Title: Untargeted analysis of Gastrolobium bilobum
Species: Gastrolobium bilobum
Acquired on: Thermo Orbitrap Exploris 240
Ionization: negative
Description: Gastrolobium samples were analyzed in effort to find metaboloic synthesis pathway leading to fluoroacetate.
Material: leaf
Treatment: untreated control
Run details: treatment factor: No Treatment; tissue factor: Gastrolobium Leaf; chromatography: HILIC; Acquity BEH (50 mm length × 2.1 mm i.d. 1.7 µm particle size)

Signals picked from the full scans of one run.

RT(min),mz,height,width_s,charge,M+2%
0.17,323.2230,1.7e5,1,-,-
0.17,308.1503,1.6e5,1,-,-
0.17,271.0824,9.9e4,1,-,-
0.17,341.1970,9.1e4,1,-,-
0.17,295.1915,8.3e4,1,-,-
0.17,446.2219,7.9e4,1,-,-
0.17,62.9854,7.0e4,2,-,-
0.17,366.3015,6.2e4,1,-,-
0.17,387.2868,5.9e4,1,-,-
0.17,270.1351,5.5e4,2,-,-
0.17,301.1117,5.4e4,1,-,-
0.17,275.1654,5.3e4,2,-,-
0.17,565.0098,5.0e4,1,-,-
0.18,418.2733,3.9e5,1,1,39
0.18,460.3031,3.6e5,1,1,-
0.18,420.2889,2.3e5,2,-,-
0.18,353.1611,1.8e5,1,-,-
0.18,439.3064,1.7e5,1,-,-
0.18,152.0353,1.4e5,1,-,-
0.18,230.0283,1.2e5,1,-,-
0.18,338.1360,1.1e5,1,-,-
0.18,376.2624,1.1e5,1,-,-
0.18,432.2715,1.1e5,1,-,-
0.18,386.2913,7.7e4,1,-,-
0.18,158.9755,7.0e4,1,-,-
0.18,325.2387,7.0e4,1,-,-
0.18,231.9469,5.8e4,3,-,-
0.18,224.1656,5.2e4,1,-,-
0.18,485.3481,5.2e4,1,-,-
0.18,138.0197,4.9e5,1,-,-
0.18,293.1508,3.3e5,1,-,-
0.18,384.2148,2.5e5,1,1,-
0.18,403.2810,2.1e5,1,-,-
0.18,281.1394,2.0e5,1,-,-
0.18,459.2026,2.0e5,1,1,-
0.18,165.0305,2.0e5,1,-,-
0.18,188.9417,1.1e5,3,-,-
0.18,385.2348,1.1e5,1,-,-
0.18,311.1863,1.1e5,1,-,-
0.18,458.2889,9.2e4,1,-,-
0.18,395.1759,8.8e4,1,-,-
0.18,399.1843,8.5e4,1,-,-
0.18,434.2680,6.2e4,1,-,-
0.18,347.2442,5.5e4,1,-,-
0.18,218.0823,5.5e4,1,-,-
0.18,349.2022,4.8e4,1,-,-
0.18,431.1705,6.2e5,0,-,-
0.18,429.2965,6.2e5,1,1,-
0.18,385.2961,5.2e5,1,-,-
0.18,501.2690,4.9e5,1,1,-
0.18,473.2827,4.9e5,1,1,-
0.18,238.0721,4.6e5,1,-,-
0.18,311.2229,3.9e5,1,1,-
0.18,411.3481,3.5e5,1,1,-
0.18,295.1552,3.2e5,1,-,-
0.18,421.1415,3.1e5,1,-,-
0.18,311.1503,2.6e5,1,-,-
0.18,220.0979,1.6e5,1,-,-
0.18,444.2967,1.3e5,1,-,-
0.18,341.1608,1.3e5,1,-,-
0.18,371.1532,1.0e5,1,-,-
0.18,210.0773,1.0e5,1,-,-
0.18,469.3171,9.6e4,1,-,-
0.18,455.2636,9.4e4,1,-,-
0.18,313.1655,9.3e4,2,-,-
0.18,297.2073,9.1e4,1,-,-
0.18,426.2863,8.8e4,1,-,-
0.18,297.1707,8.1e4,2,-,-
0.18,491.2402,7.8e4,1,-,-
0.18,371.2805,6.4e4,1,-,-
0.18,203.9367,6.2e4,2,-,-
0.18,186.9341,5.9e4,3,-,-
0.18,323.1501,5.9e4,3,-,-
0.18,303.1450,5.5e4,1,-,-
0.18,353.2334,5.3e4,1,-,-
0.18,251.1653,5.2e4,1,-,-
0.18,271.2279,5.4e5,1,1,-
0.18,425.3272,3.4e5,1,1,-
0.18,403.2083,2.7e5,1,-,-
0.18,283.1915,2.3e5,1,-,-
0.18,309.2073,2.3e5,1,-,-
0.18,453.3586,2.0e5,1,1,-
0.18,325.2022,1.9e5,1,-,-
0.18,241.1445,1.7e5,2,-,-
0.18,377.2298,1.6e5,1,-,-
0.18,376.1877,1.6e5,1,-,-
0.18,394.2196,1.4e5,1,-,-
0.18,518.2588,1.2e5,1,-,-
0.18,285.2436,1.2e5,1,-,-
0.18,423.1392,1.2e5,1,-,-
0.18,400.2707,1.1e5,1,-,-
0.18,335.2232,9.0e4,1,-,-
0.18,307.1552,9.0e4,1,-,-
0.18,281.1759,8.8e4,1,-,-
0.18,285.1344,8.3e4,2,-,-
0.18,325.1294,7.7e4,1,-,-
0.18,169.0506,7.6e4,1,-,-
0.18,267.1603,7.6e4,2,-,-
0.18,267.9529,7.4e4,3,-,-
0.18,442.2814,7.4e4,1,-,-
0.18,371.3167,7.3e4,1,-,-
0.18,249.9424,6.8e4,2,-,-
0.18,207.1026,6.3e4,1,-,-
0.18,487.2485,5.5e4,1,-,-
0.18,327.1452,5.2e4,1,-,-
0.18,355.2493,4.8e4,1,-,-
0.18,240.1606,5.8e5,1,1,-
0.18,430.2270,5.7e5,1,1,-
0.18,432.3331,4.1e5,1,-,-
0.18,309.1709,3.7e5,1,1,-
0.18,418.2197,2.3e5,1,1,-
0.18,455.3745,2.2e5,1,-,-
0.18,121.0295,2.0e5,1,-,-
0.18,255.1602,1.7e5,1,-,-
0.18,179.0099,1.5e5,1,-,-
0.18,422.3040,1.4e5,1,-,-
0.18,417.2607,1.4e5,1,-,-
0.18,405.2051,8.8e4,1,-,-
0.18,401.2658,8.6e4,1,-,-
0.18,197.0204,8.4e4,1,-,-
0.18,285.1166,8.0e4,1,-,-
0.18,401.2299,7.8e4,1,-,-
0.18,283.1552,7.6e4,1,-,-
0.18,357.2285,7.5e4,1,-,-
0.18,434.2147,7.5e4,1,-,-
0.18,384.2757,7.2e4,1,-,-
0.18,467.3384,4.7e4,1,-,-
0.18,371.2441,4.7e4,1,-,-
0.19,337.1733,5.9e5,1,1,-
0.19,320.1828,5.8e5,1,1,-
0.19,433.3278,5.8e5,1,1,-
0.19,274.1773,5.2e5,1,-,-
0.19,446.3125,4.8e5,1,-,-
0.19,416.3383,4.3e5,1,1,-
0.19,299.1500,4.1e5,1,1,-
0.19,476.2977,3.3e5,1,1,-
0.19,449.3240,3.2e5,1,-,-
0.19,209.1547,3.0e5,1,-,-
0.19,200.1041,2.5e5,1,-,-
0.19,310.1541,1.5e5,1,-,-
0.19,406.3094,1.2e5,1,-,-
0.19,499.1721,1.2e5,1,-,-
0.19,443.2767,1.1e5,2,-,-
0.19,241.0391,9.3e4,1,-,-
0.19,391.2002,7.7e4,1,-,-
0.19,203.1038,7.4e4,1,-,-
0.19,241.1560,7.4e4,1,-,-
0.19,259.1187,7.3e4,1,-,-
0.19,349.8671,7.2e4,2,-,-
0.19,199.0612,6.8e4,2,-,-
0.19,333.2074,6.4e4,2,-,-
0.19,312.1523,6.2e4,1,-,-
0.19,247.1188,6.1e4,1,-,-
0.19,492.2929,5.5e4,1,-,-
0.19,219.0986,5.4e5,1,-,-
0.19,165.0557,5.0e5,1,-,-
0.19,99.0199,3.2e5,1,-,-
0.19,436.2839,2.1e5,1,-,-
0.19,427.3431,1.9e5,1,1,-
0.19,427.2453,1.3e5,0,-,-
0.19,254.1398,9.7e4,1,-,-
0.19,449.2792,9.6e4,1,-,-
0.19,316.1401,8.5e4,1,-,-
0.19,479.2979,7.5e4,2,-,-
0.19,407.1693,7.4e4,1,-,-
0.19,245.0667,5.8e4,1,-,-
0.19,210.0520,5.7e4,1,-,-
0.19,176.0353,5.6e4,1,-,-
0.19,463.3026,5.3e5,1,1,-
0.19,475.1975,2.1e5,2,1,-
0.19,356.1713,1.6e5,1,-,-
0.19,229.1809,9.3e4,2,-,-
0.19,233.1031,9.2e4,1,-,-
0.19,180.8996,8.8e4,1,-,-
0.19,421.2922,8.6e4,1,-,-
0.19,327.1607,7.2e4,1,-,-
0.19,456.3778,6.8e4,1,-,-
0.19,422.2862,6.5e4,2,-,-
0.19,209.0698,5.0e4,1,-,-
0.19,209.1182,4.9e4,2,-,-
0.19,466.1720,2.0e5,1,1,-
0.19,453.2586,1.9e5,1,-,-
0.19,483.1619,1.5e5,1,-,-
0.19,327.2540,1.2e5,1,-,-
0.19,439.1908,1.1e5,1,-,-
0.19,407.2529,9.0e4,1,-,-
0.19,456.1433,6.0e4,1,-,-
0.19,465.1683,4.9e4,2,-,-
0.19,287.0863,4.9e4,1,-,-
0.20,321.2105,1.6e5,1,-,-
0.20,473.0735,1.6e5,1,-,-
0.20,304.1685,1.5e5,1,-,-
0.20,320.1462,8.9e4,1,-,-
0.20,458.2397,6.8e4,1,-,-
0.20,262.1449,6.3e4,1,-,-
0.20,331.1876,5.2e5,1,1,-
0.20,313.2385,4.3e5,2,1,-
0.20,183.0047,3.4e5,1,-,-
0.20,500.0924,3.1e5,1,1,90
0.20,135.9710,2.6e5,1,-,-
